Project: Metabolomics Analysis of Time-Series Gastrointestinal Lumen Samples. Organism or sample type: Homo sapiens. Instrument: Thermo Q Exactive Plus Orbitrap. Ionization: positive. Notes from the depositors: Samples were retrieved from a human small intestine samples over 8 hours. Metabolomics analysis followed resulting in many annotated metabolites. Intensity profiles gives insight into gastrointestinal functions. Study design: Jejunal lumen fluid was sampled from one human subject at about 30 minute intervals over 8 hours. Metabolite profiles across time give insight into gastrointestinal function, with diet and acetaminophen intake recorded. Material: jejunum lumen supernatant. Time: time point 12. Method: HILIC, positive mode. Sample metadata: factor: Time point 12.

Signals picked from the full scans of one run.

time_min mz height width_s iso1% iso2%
1.12 242.212 3.5e5 2 - -
1.12 674.283 3.2e5 2 - -
1.12 240.181 2.7e5 3 - -
1.12 318.228 2.6e5 4 - -
1.13 205.098 8.1e5 3 - -
1.13 180.160 4.9e5 3 - -
1.13 220.097 4.1e5 2 - -
1.13 645.257 3.7e5 2 50 -
1.13 149.060 3.4e5 2 - -
1.13 164.137 2.7e5 2 - -
1.13 211.170 5.8e5 2 - -
1.13 193.159 4.9e5 2 - -
1.13 250.179 3.9e5 2 - -
1.13 113.060 3.7e5 2 - -
1.13 460.271 2.6e5 3 - -
1.14 661.252 1.2e6 3 47 10
1.14 329.114 2.9e5 2 - -
1.15 171.150 2.4e6 2 9 -
1.15 214.180 1.4e6 2 14 -
1.15 432.239 7.5e5 2 21 -
1.15 404.208 5.7e5 2 30 -
1.15 149.118 5.3e5 3 - -
1.15 593.277 5.0e5 2 46 -
1.15 102.092 4.9e5 2 - -
1.15 311.186 4.8e5 2 - -
1.15 259.239 4.4e5 3 21 -
1.15 387.181 3.5e5 2 - -
1.15 356.244 3.1e5 2 - -
1.15 184.170 2.5e5 2 - -
1.16 183.102 5.5e5 2 - -
1.16 246.171 3.2e5 3 - -
1.16 224.092 3.1e5 2 - -
1.16 191.128 3.0e5 2 - -
1.17 363.156 9.6e5 3 25 -
1.17 287.140 2.9e5 2 - -
1.17 200.165 2.0e6 2 11 -
1.17 245.223 5.2e5 3 - -
1.18 123.117 1.3e6 3 10 -
1.18 336.239 1.0e6 2 19 -
1.18 255.113 4.7e5 2 - -
1.18 359.125 2.8e5 4 23 -
1.18 210.113 2.7e5 3 - -
1.19 251.186 2.3e6 2 15 -
1.19 336.076 1.9e6 2 - -
1.19 397.270 9.6e5 2 29 -
1.19 485.193 6.1e5 3 31 -
1.19 412.143 4.7e5 2 - -
1.19 303.228 4.6e5 2 - -
1.19 126.055 3.5e5 2 - -
1.19 209.154 2.6e5 4 - -
1.20 340.086 6.2e5 2 - -
1.20 186.149 6.0e5 5 13 -
1.20 227.165 4.8e5 3 - -
1.20 290.233 2.5e5 3 - -
1.20 394.133 8.1e5 2 16 -
1.20 198.149 2.8e5 3 - -
1.21 347.161 2.2e6 5 18 -
1.21 74.097 2.2e6 5 - -
1.21 367.013 1.0e6 2 - -
1.21 471.380 9.4e5 2 29 -
1.21 152.128 8.3e5 2 - -
1.21 329.150 7.0e5 2 21 -
1.21 89.060 5.4e5 3 - -
1.21 73.065 4.8e5 2 - -
1.21 392.219 3.9e5 3 17 -
1.21 287.056 2.8e5 2 - -
1.21 196.119 2.5e5 3 - -
1.22 229.144 5.1e5 3 - -
1.22 214.030 4.4e5 2 - -
1.22 232.191 4.2e5 2 - -
1.22 203.082 3.9e5 2 - -
1.23 217.191 2.0e6 2 14 -
1.23 155.107 1.0e6 2 15 -
1.23 60.045 8.4e5 3 - -
1.24 109.101 1.6e6 2 7 -
1.24 317.187 7.2e5 2 30 -
1.24 285.161 4.1e5 2 - -
1.24 214.151 3.8e5 3 - -
1.24 94.065 1.2e6 3 4 -
1.24 342.098 8.2e5 2 23 -
1.24 214.033 5.7e5 24 - -
1.24 119.142 3.0e5 2 - -
1.24 605.334 2.6e5 2 - -
1.25 589.303 5.7e5 2 - -
1.25 387.156 3.7e5 2 28 -
1.25 588.295 3.3e5 2 - -
1.26 80.050 1.1e6 2 - -
1.26 347.125 8.6e5 2 - -
1.26 315.171 2.7e5 2 - -
1.27 368.117 1.7e6 2 19 -
1.27 158.118 8.5e5 2 14 -
1.27 288.160 5.3e5 2 24 -
1.27 95.086 4.8e5 3 - -
1.27 103.006 3.6e5 2 - -
1.27 299.234 3.2e5 2 - -
1.28 193.144 2.4e6 2 8 4
1.28 345.182 8.8e5 3 21 -
1.28 210.171 7.3e5 2 - -
1.28 238.202 7.2e5 2 - -
1.28 415.317 5.2e5 2 - -
